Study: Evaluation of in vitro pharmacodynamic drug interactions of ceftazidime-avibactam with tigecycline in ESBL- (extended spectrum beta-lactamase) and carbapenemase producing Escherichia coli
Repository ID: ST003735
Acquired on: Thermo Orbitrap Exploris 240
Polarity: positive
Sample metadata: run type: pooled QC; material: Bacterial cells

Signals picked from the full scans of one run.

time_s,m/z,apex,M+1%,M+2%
719,331.2334,9.4e5,20,-
719,498.3029,8.8e5,-,-
719,414.2707,8.6e5,-,-
720,90.0548,4.3e6,-,-
720,246.1708,1.2e6,-,-
720,106.0497,1.1e6,-,-
721,189.1595,6.0e6,11,-
721,84.0806,1.3e6,-,-
721,469.2764,9.8e5,27,-
722,491.3544,5.6e6,21,4
722,247.1784,3.7e6,6,-
722,129.1020,1.6e6,-,-
722,84.0791,9.5e5,-,-
722,61.5456,7.7e5,-,-
722,362.1553,4.7e6,15,-
722,228.1704,6.5e5,-,-
723,643.3397,1.7e6,29,6
723,246.2341,6.3e5,-,-
724,341.2180,1.8e6,21,-
724,423.2233,1.1e6,22,-
724,479.2242,7.8e5,33,-
725,299.0999,5.9e6,11,-
726,259.0922,2.0e6,14,-
726,574.3185,5.8e5,23,-
727,187.0711,9.0e5,-,-
728,226.0821,5.7e6,10,-
728,182.0922,1.0e6,11,-
729,472.2761,6.8e6,26,4
729,303.2023,5.3e6,15,-
729,136.5893,7.7e5,-,-
730,150.0581,3.9e6,-,-
732,558.2511,9.3e5,20,-
732,586.3184,6.6e5,26,-
732,407.6971,5.9e5,33,-
732,317.2179,3.7e6,17,-
732,328.1851,8.0e5,35,-
732,449.1873,7.3e5,25,-
733,86.0963,5.5e6,-,-
733,333.1917,6.8e5,-,-
734,436.2078,2.4e6,50,-
734,373.1714,1.1e6,18,-
736,166.0860,7.1e6,-,-
736,90.0548,4.3e6,-,-
736,446.2604,1.2e6,-,-
736,401.2334,5.9e5,-,-
737,118.0861,6.0e6,-,-
737,217.0817,1.7e6,10,-
737,72.0794,1.0e6,-,-
737,68.5472,8.1e5,-,-
737,296.1685,6.9e5,-,-
737,257.0744,6.4e5,-,-
737,175.1188,6.2e5,-,-
738,547.3665,3.8e6,23,-
739,275.1842,6.8e6,7,-
739,400.2298,3.3e6,-,-
739,274.1765,3.2e6,10,5
739,132.0653,1.6e6,8,-
740,322.1868,5.8e6,18,-
740,150.0582,4.0e6,-,-
740,120.0653,2.9e6,-,-
740,104.0704,2.7e6,-,-
740,695.3400,1.9e6,84,-
740,274.1232,6.9e5,-,-
740,561.7794,6.8e5,-,-
740,404.2022,6.1e5,-,-
741,193.0816,1.6e6,10,-
741,74.0599,1.2e6,-,-
742,86.0962,5.8e6,-,-
742,407.2284,4.1e6,22,-
743,421.1859,8.7e5,-,-
744,365.1848,1.1e6,17,-
744,343.2084,6.5e5,-,-
744,86.0962,5.2e6,-,-
744,460.3124,4.1e6,20,2
744,267.1336,3.3e6,20,-
744,74.0599,1.2e6,-,-
744,525.7690,6.7e5,59,-
744,388.2299,5.9e5,-,-
745,166.0860,7.2e6,-,-
745,120.0806,1.6e6,-,-
745,136.5892,1.1e6,-,-
745,299.0845,8.6e5,-,-
745,767.4028,7.9e5,-,-
746,362.1553,3.3e6,18,-
746,542.2560,1.2e6,35,-
746,241.0817,1.1e6,11,-
746,226.1548,9.1e5,12,-
746,267.1579,9.0e5,-,-
746,133.5840,7.7e5,-,-
746,553.1979,7.3e5,-,-
747,497.2586,1.3e6,52,-
747,161.1282,8.8e5,-,-
747,429.2451,7.5e5,-,-
747,339.1788,6.2e5,-,-
748,278.6634,1.7e6,28,-
748,272.1604,7.5e5,-,-
748,556.3193,6.8e5,30,-
748,272.1791,6.1e5,-,-
749,257.1242,7.3e6,13,-
749,227.1137,1.7e6,16,-
749,176.0551,1.7e6,8,-
750,294.1808,4.8e6,17,-
750,273.1686,1.8e6,-,-
750,246.1712,1.1e6,-,-
751,175.1188,2.3e6,10,-
751,378.1505,2.1e6,11,-
751,137.0910,1.5e6,-,-
752,191.0661,1.9e6,-,-
752,246.1744,1.6e6,-,-
753,382.1718,6.2e5,18,-
754,86.0963,5.4e6,-,-
754,118.0861,5.3e6,-,-
754,372.2239,4.5e6,16,-
754,228.1705,3.6e6,11,-
754,247.1785,2.2e6,10,-
754,72.0794,1.1e6,-,-
754,129.1021,9.5e5,-,-
754,84.0806,6.4e5,-,-
755,217.0817,5.4e6,8,-
755,235.0923,2.6e6,-,-
755,517.7721,1.8e6,64,-
755,403.2296,1.2e6,15,-
755,303.2023,8.8e5,-,-
756,90.0548,3.9e6,-,-
756,404.2024,1.5e6,21,-
756,348.1398,9.3e5,20,-
757,361.2079,6.8e6,19,-
757,562.2774,1.1e6,65,-
757,74.0599,9.5e5,-,-
758,373.1716,6.8e5,-,-
759,192.0865,1.4e6,-,-
759,334.1795,1.3e6,30,-
759,148.0603,1.0e6,-,-
759,386.2396,6.3e5,28,-
761,425.2616,3.0e6,18,-
761,395.2035,1.4e6,22,-
761,532.2671,9.1e5,54,-
761,157.1083,8.0e5,24,-
761,519.2593,7.1e5,-,-
762,402.1869,3.8e6,20,-
762,188.1756,3.0e6,10,-
762,727.8879,7.0e5,86,-
762,456.7244,6.0e5,55,-
762,314.1708,5.8e5,21,-
763,104.0705,2.4e6,-,-
763,347.2286,7.0e5,19,-
763,483.2431,6.9e5,19,69
764,375.2235,6.6e6,17,-
765,411.2235,5.5e6,20,3
765,329.1928,7.4e5,-,-
766,226.1548,4.5e6,14,-
766,72.0806,3.4e6,-,-
766,245.1628,2.6e6,11,7
766,386.1320,9.3e5,15,-
766,102.0548,8.3e5,-,-
766,487.3233,5.8e5,-,-
767,70.0638,1.7e6,-,-
767,506.2450,1.4e6,21,-
767,122.5862,1.0e6,-,-
767,303.1118,7.9e5,-,-
768,407.1955,1.9e6,23,-
768,244.1717,1.6e6,-,-
768,415.2185,6.7e5,23,-
769,421.1859,2.4e6,14,-
769,235.0923,1.8e6,10,-
769,262.1393,8.7e5,21,-
769,334.2161,7.4e5,-,-
769,271.1033,7.2e5,-,-
769,86.0963,5.4e6,-,-
769,267.1085,1.3e6,-,-
769,532.2831,7.6e5,25,-
770,118.0861,5.3e6,-,-
770,90.0548,4.0e6,-,-
770,367.1972,1.5e6,17,-
770,212.0664,9.3e5,-,-
771,393.1799,6.6e5,-,-
773,116.0720,6.5e5,-,-
773,122.0828,5.8e5,-,-
774,245.0766,1.5e6,11,-
774,416.7477,7.1e5,33,-
775,386.2143,1.7e6,16,-
775,374.2144,1.2e6,13,-
776,310.1871,3.5e6,14,-
776,311.1235,1.4e6,14,-
776,227.1137,1.3e6,-,-
776,176.1160,9.4e5,-,-
776,221.0767,9.2e5,-,-
777,150.0581,3.6e6,-,-
777,285.2030,1.5e6,-,-
777,278.1530,7.9e5,-,-
779,364.1347,8.9e5,-,-
780,112.0868,5.8e5,-,-
780,523.3415,5.0e6,16,4
780,72.0806,3.3e6,-,-
780,157.1082,2.0e6,-,-
780,130.0973,2.0e6,-,-
780,697.4525,1.7e6,36,-
780,60.0555,1.0e6,-,-
780,180.1353,9.8e5,-,-
781,399.2380,2.1e6,16,-
781,355.2504,1.1e6,-,-
781,197.1006,1.0e6,-,-
781,512.2932,6.4e5,-,-
781,159.0955,6.2e5,-,-
781,371.2120,6.2e5,-,-
782,175.0864,1.3e6,11,-
782,175.1489,9.4e5,-,-
783,175.1144,2.9e6,-,-
783,74.0599,9.7e5,-,-
784,171.1490,7.7e5,-,-
785,421.1859,6.0e5,-,-
786,131.1289,1.5e6,-,-
786,201.1106,7.3e5,25,-
787,285.0843,1.3e6,-,-
787,401.2138,1.3e6,-,-
787,429.2450,6.4e5,16,-
788,166.0860,6.2e6,-,-
788,416.1660,8.6e5,-,-
788,416.2248,7.1e5,-,-
790,72.0806,3.5e6,-,-
790,311.1731,9.3e5,-,-
790,74.0599,8.9e5,-,-
790,372.2237,5.8e5,-,-
791,244.1653,5.6e6,13,-
791,150.0581,3.7e6,-,-
791,303.1118,1.9e6,14,-
791,479.7236,7.3e5,-,-
791,569.7590,6.8e5,43,-
792,130.0860,3.7e6,-,-
792,475.2616,6.4e5,-,-
793,131.1289,6.7e6,5,-
793,84.0806,3.4e6,-,-
793,129.1020,2.5e6,-,-
793,512.2820,1.2e6,31,-
793,569.7770,9.8e5,16,-
793,256.6448,8.7e5,-,-
793,373.2322,5.8e5,50,-
793,157.1082,2.0e6,-,-
793,481.3159,7.6e5,-,-
793,258.1940,5.8e5,-,-
794,346.2081,2.5e6,18,-
794,358.2081,1.6e6,20,-
794,213.0980,1.5e6,-,-
794,147.1067,1.0e6,-,-
794,85.0839,1.0e6,-,-
794,147.0900,7.9e5,-,-
795,272.1714,2.0e6,13,-
795,286.1505,8.8e5,-,-
795,275.2073,5.9e5,-,-
796,225.1265,4.9e6,-,-
796,136.1062,1.7e6,-,-
796,173.1282,1.3e6,-,-
796,371.2319,1.3e6,-,-
796,228.4161,7.0e5,-,-
796,477.2702,6.8e5,-,-
796,492.2344,6.7e5,-,-
796,284.1713,6.4e5,-,-
797,101.1072,1.3e6,-,-
797,317.1927,8.3e5,-,-
797,269.1493,7.4e5,-,-
798,542.2924,1.5e6,33,-
798,147.0878,1.4e6,-,-
798,87.0933,5.8e5,-,-
799,147.1156,4.7e6,-,-
799,439.2181,3.8e6,17,-
799,147.1364,1.2e6,-,-
799,130.1055,9.4e5,-,-
799,467.2244,6.1e5,-,-
800,147.1176,2.1e6,-,-
800,149.1192,9.1e5,-,-
800,130.0902,5.9e5,-,-
801,147.1096,3.3e6,-,-
801,277.1390,2.2e6,13,-
801,290.1455,2.1e6,12,-
801,228.4179,6.5e5,-,-
801,459.2669,6.2e5,-,-
803,333.2128,5.1e6,16,-
803,375.2234,4.2e6,17,-
803,396.2364,9.0e5,-,-
804,262.1394,6.7e6,12,-
804,490.2500,3.2e6,23,5
805,557.3032,2.8e6,24,-
805,331.2083,1.5e6,13,-
805,388.2185,5.9e5,24,-
806,166.0860,5.6e6,-,-
806,507.2772,2.7e6,55,-
806,218.1496,2.4e6,11,-
806,494.3078,8.7e5,18,-
806,87.0996,3.7e6,-,-
807,285.2029,3.6e6,13,-
807,72.0806,3.2e6,-,-
807,695.3275,1.0e6,61,-
808,241.0308,1.0e6,-,-
808,245.0379,9.8e5,-,-
808,258.1445,7.7e5,-,-
809,90.0548,3.7e6,-,-
809,249.0450,1.5e6,-,-
809,143.1051,8.6e5,-,-
809,278.6507,6.8e5,-,-
811,72.0806,3.2e6,-,-
811,304.1611,1.7e6,14,-
811,304.1741,7.2e5,-,-
814,213.0980,5.7e6,9,-
814,690.3115,1.1e6,63,-
814,526.2429,6.5e5,51,-
815,555.2765,6.7e5,38,-
816,150.0581,3.6e6,-,-
816,501.3751,1.2e6,30,-
816,290.1454,1.1e6,11,-
816,289.1866,9.2e5,15,-
817,397.2553,2.8e6,16,-
817,427.7089,1.1e6,39,-
817,251.1913,6.4e5,-,-
818,277.1390,1.1e6,15,-
818,243.1085,1.0e6,11,-
819,72.0806,3.5e6,-,-
819,74.0599,9.8e5,-,-
819,409.7523,6.9e5,37,-
819,166.0860,6.1e6,-,-
819,104.0704,2.4e6,-,-
819,84.0806,1.8e6,-,-
819,354.1767,9.1e5,15,-
819,360.1985,7.9e5,13,-
819,247.1531,7.7e5,-,-
819,87.0996,6.3e5,-,-
820,276.1552,2.0e6,10,-
822,117.0738,2.3e6,9,-
823,70.0650,6.5e6,4,-
823,490.2501,1.9e6,27,-
823,134.1003,1.4e6,9,-
824,90.0548,3.5e6,-,-
824,301.2230,3.0e6,17,-
825,72.0806,3.5e6,-,-
825,129.1020,3.4e6,-,-
825,262.1394,3.0e6,11,-
825,240.1705,9.7e5,13,-
825,133.1050,8.3e5,-,-
825,258.1942,7.8e5,13,-
825,481.3161,6.9e5,23,-
827,129.1021,4.2e6,-,-
827,588.4070,3.1e6,30,7
828,294.7073,2.8e6,29,-
829,275.1711,6.9e6,14,-
829,74.0599,8.6e5,-,-
829,266.1660,6.9e5,22,-
830,166.0860,6.3e6,-,-
830,118.0861,5.1e6,-,-
830,150.0581,3.6e6,-,-
830,577.7746,7.7e5,50,-
830,439.1949,6.0e5,44,-
831,129.1020,1.9e6,-,-
831,243.1086,1.7e6,9,-
831,374.2143,6.5e5,-,-
831,425.2616,4.3e6,22,-
831,90.0548,3.8e6,-,-
831,213.1345,1.3e6,21,-
831,277.1634,9.5e5,-,-
832,425.2140,7.5e5,-,-
832,512.2820,7.4e5,26,-
833,104.0704,2.0e6,6,-
833,256.6449,7.0e5,-,-
834,200.1392,2.0e6,9,-
834,106.0497,7.7e5,-,-
834,240.1315,7.3e5,-,-
835,467.7056,9.1e5,-,-
836,130.0860,7.3e6,-,-
836,360.1985,1.2e6,13,-
836,219.1471,1.0e6,-,-
837,72.0806,3.4e6,-,-
837,74.0599,1.0e6,-,-
837,479.2223,6.4e5,40,-
838,70.0650,4.5e6,-,-
838,150.0581,3.4e6,-,-
838,690.3115,2.3e6,70,-
839,90.0548,3.6e6,-,-
839,84.0806,1.6e6,6,-
839,218.1565,7.3e5,-,-
841,201.1232,2.5e6,10,-
844,294.1479,5.6e6,12,4
846,150.0581,3.4e6,-,-
846,88.0392,2.4e6,-,-
846,117.0738,1.5e6,-,-
846,334.1606,9.1e5,12,-
846,489.2411,6.7e5,-,-
846,230.1497,6.7e5,-,-
848,371.0249,9.5e5,-,-
848,405.2089,9.3e5,15,-
848,503.3183,9.2e5,23,-
848,252.1629,7.3e5,28,-
848,405.1978,6.5e5,16,-
848,290.1456,6.3e5,-,-
848,393.1985,6.0e5,41,-
849,186.0160,6.8e6,4,1
849,88.0391,2.6e6,3,-
849,256.6449,8.7e5,-,-
851,106.0497,6.9e5,-,-
852,361.1827,3.6e6,12,-
852,425.2140,3.4e6,17,-
852,275.1711,1.1e6,13,-
852,303.1772,7.7e5,16,-
